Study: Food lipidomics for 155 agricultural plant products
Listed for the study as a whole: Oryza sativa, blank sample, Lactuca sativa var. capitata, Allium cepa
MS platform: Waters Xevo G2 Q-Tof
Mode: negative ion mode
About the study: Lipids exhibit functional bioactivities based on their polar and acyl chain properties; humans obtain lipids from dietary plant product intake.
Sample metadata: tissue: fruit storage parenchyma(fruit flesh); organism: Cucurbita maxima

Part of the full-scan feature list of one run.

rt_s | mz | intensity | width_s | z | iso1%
342 | 804.581 | 4.2e2 | 3 | - | -
342 | 843.588 | 3.1e2 | 4 | - | -
342 | 146.881 | 1.9e2 | 1 | - | -
343 | 673.479 | 2.2e2 | 3 | - | -
343 | 856.611 | 4.8e2 | 3 | - | -
343 | 872.623 | 4.2e2 | 3 | - | -
343 | 802.553 | 2.6e2 | 2 | - | -
343 | 809.592 | 3.4e2 | 3 | - | -
343 | 320.720 | 3.2e2 | 3 | - | -
343 | 138.022 | 2.0e2 | 2 | - | -
343 | 800.539 | 1.9e2 | 4 | - | -
343 | 137.007 | 1.8e2 | 4 | - | -
343 | 922.591 | 5.6e2 | 5 | 1 | 62
343 | 944.571 | 2.3e2 | 2 | 1 | 76
343 | 937.537 | 1.9e2 | 2 | - | -
344 | 219.842 | 4.1e2 | 2 | - | -
344 | 142.885 | 3.3e2 | 3 | - | -
344 | 125.035 | 2.1e2 | 2 | - | -
344 | 142.882 | 3.4e2 | 2 | - | -
344 | 828.580 | 2.3e2 | 2 | - | -
344 | 324.713 | 2.0e2 | 3 | - | -
344 | 868.607 | 6.5e2 | 2 | - | -
344 | 1073.746 | 5.7e2 | 2 | - | -
344 | 767.424 | 5.5e2 | 2 | - | -
344 | 195.808 | 4.0e2 | 2 | - | -
344 | 1027.742 | 5.0e2 | 5 | - | -
344 | 322.715 | 4.3e2 | 2 | - | -
344 | 970.653 | 4.1e2 | 2 | - | -
344 | 827.615 | 2.6e2 | 2 | - | -
345 | 697.488 | 3.9e2 | 3 | - | -
345 | 169.874 | 2.3e2 | 1 | - | -
345 | 984.701 | 2.1e2 | 3 | - | -
345 | 137.034 | 2.0e2 | 3 | - | -
345 | 692.444 | 6.3e2 | 10 | - | -
345 | 893.598 | 5.7e2 | 2 | - | -
345 | 798.604 | 3.5e2 | 2 | - | -
345 | 144.883 | 3.8e2 | 2 | - | -
345 | 923.600 | 2.2e2 | 2 | - | -
345 | 869.638 | 5.3e2 | 5 | - | -
345 | 698.485 | 3.6e2 | 3 | - | -
345 | 124.052 | 2.3e2 | 4 | - | -
345 | 810.616 | 1.9e2 | 2 | - | -
346 | 485.279 | 4.2e2 | 2 | - | -
346 | 221.840 | 2.0e2 | 2 | - | -
346 | 194.082 | 2.0e2 | 3 | - | -
346 | 320.713 | 3.0e2 | 2 | - | -
346 | 934.706 | 2.8e2 | 2 | - | -
347 | 162.838 | 3.3e2 | 2 | - | -
347 | 932.548 | 3.1e2 | 2 | - | -
347 | 886.639 | 2.0e2 | 2 | - | -
347 | 856.603 | 5.7e2 | 2 | - | -
347 | 842.597 | 3.0e2 | 3 | - | -
347 | 884.665 | 1.8e2 | 4 | - | -
347 | 199.807 | 4.3e2 | 3 | - | -
347 | 160.845 | 3.1e2 | 2 | - | -
347 | 142.883 | 2.9e2 | 5 | - | -
347 | 843.634 | 2.3e2 | 3 | - | -
347 | 134.033 | 2.0e2 | 2 | - | -
348 | 868.613 | 6.8e2 | 2 | - | -
348 | 144.883 | 3.2e2 | 2 | - | -
348 | 802.554 | 3.0e2 | 4 | - | -
348 | 960.534 | 2.9e2 | 1 | - | -
348 | 933.587 | 1.9e2 | 2 | - | -
348 | 842.584 | 3.2e2 | 2 | - | -
348 | 800.552 | 3.0e2 | 3 | - | -
348 | 841.575 | 2.7e2 | 2 | - | -
348 | 880.585 | 5.4e2 | 1 | - | -
348 | 767.420 | 4.7e2 | 6 | 1 | 18
348 | 910.577 | 3.6e2 | 2 | - | -
348 | 106.044 | 2.7e2 | 3 | - | -
348 | 791.410 | 2.4e2 | 2 | - | -
349 | 898.643 | 6.6e2 | 3 | - | -
349 | 219.849 | 4.9e2 | 3 | - | -
349 | 322.714 | 4.7e2 | 2 | - | -
349 | 899.614 | 3.1e2 | 3 | - | -
349 | 110.032 | 4.3e2 | 2 | - | -
349 | 840.573 | 2.6e2 | 3 | - | -
349 | 898.610 | 2.1e2 | 2 | - | -
349 | 791.423 | 5.0e2 | 3 | - | -
349 | 859.665 | 3.0e2 | 3 | - | -
349 | 320.720 | 2.7e2 | 2 | - | -
349 | 729.642 | 2.5e2 | 2 | - | -
349 | 718.606 | 6.7e2 | 3 | - | -
349 | 856.622 | 3.8e2 | 2 | - | -
349 | 255.833 | 3.6e2 | 2 | - | -
349 | 793.431 | 3.4e2 | 2 | - | -
350 | 849.610 | 4.5e2 | 2 | - | -
350 | 874.618 | 3.3e2 | 3 | - | -
350 | 780.594 | 2.1e2 | 2 | - | -
350 | 844.602 | 1.8e2 | 3 | - | -
350 | 769.426 | 6.0e2 | 3 | - | -
350 | 162.843 | 5.4e2 | 1 | - | -
350 | 697.481 | 4.4e2 | 2 | - | -
350 | 854.604 | 3.3e2 | 2 | - | -
350 | 124.053 | 2.0e2 | 1 | - | -
350 | 719.627 | 3.3e2 | 4 | - | -
350 | 756.448 | 3.0e2 | 2 | - | -
350 | 856.600 | 2.8e2 | 2 | - | -
350 | 169.875 | 2.6e2 | 1 | - | -
350 | 937.526 | 2.5e2 | 2 | - | -
